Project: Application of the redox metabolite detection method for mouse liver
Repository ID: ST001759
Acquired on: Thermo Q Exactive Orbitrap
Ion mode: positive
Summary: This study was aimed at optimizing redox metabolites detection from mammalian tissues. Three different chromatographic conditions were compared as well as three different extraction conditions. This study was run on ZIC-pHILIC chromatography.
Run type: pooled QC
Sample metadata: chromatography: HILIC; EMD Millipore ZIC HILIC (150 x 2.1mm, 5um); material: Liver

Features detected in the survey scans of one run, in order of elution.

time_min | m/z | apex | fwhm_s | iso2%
10.92 | 237.170 | 3.5e4 | 22 | -
10.92 | 612.182 | 3.3e4 | 33 | -
10.92 | 343.040 | 3.3e4 | 11 | -
10.92 | 465.376 | 3.3e4 | 15 | -
10.92 | 551.218 | 2.9e4 | 9 | -
10.92 | 327.253 | 2.7e4 | 20 | -
10.92 | 760.582 | 2.6e4 | 9 | -
10.92 | 268.967 | 2.6e4 | 9 | -
10.92 | 214.180 | 2.5e4 | 18 | -
10.92 | 438.379 | 2.5e4 | 9 | -
10.96 | 426.991 | 1.2e5 | 15 | -
10.96 | 567.062 | 7.1e4 | 15 | -
10.96 | 291.155 | 5.6e4 | 15 | -
10.96 | 685.202 | 3.6e4 | 57 | -
10.96 | 255.101 | 3.6e4 | 11 | -
10.96 | 702.985 | 3.4e4 | 9 | -
10.96 | 183.102 | 3.0e4 | 53 | -
10.96 | 266.069 | 2.7e4 | 9 | -
10.96 | 221.138 | 2.7e4 | 33 | -
10.96 | 126.055 | 2.5e4 | 22 | -
10.96 | 340.268 | 2.4e4 | 9 | -
11.00 | 654.061 | 1.4e5 | 13 | -
11.00 | 304.161 | 3.8e4 | 13 | -
11.00 | 633.006 | 3.0e4 | 9 | -
11.00 | 350.326 | 2.9e4 | 22 | -
11.00 | 262.051 | 2.9e4 | 20 | -
11.00 | 128.071 | 2.5e4 | 9 | -
11.03 | 253.118 | 9.3e4 | 15 | -
11.03 | 191.066 | 7.9e4 | 18 | -
11.03 | 158.118 | 3.2e4 | 13 | -
11.03 | 200.165 | 2.7e4 | 13 | -
11.03 | 676.042 | 2.6e4 | 9 | -
11.03 | 260.011 | 2.5e4 | 13 | -
11.03 | 409.183 | 2.4e4 | 24 | -
11.03 | 236.076 | 2.3e4 | 9 | -
11.03 | 155.118 | 2.2e4 | 13 | -
11.03 | 309.227 | 2.2e4 | 9 | -
11.07 | 139.018 | 1.5e5 | 42 | -
11.07 | 142.086 | 3.2e4 | 50 | -
11.07 | 319.113 | 3.2e4 | 11 | -
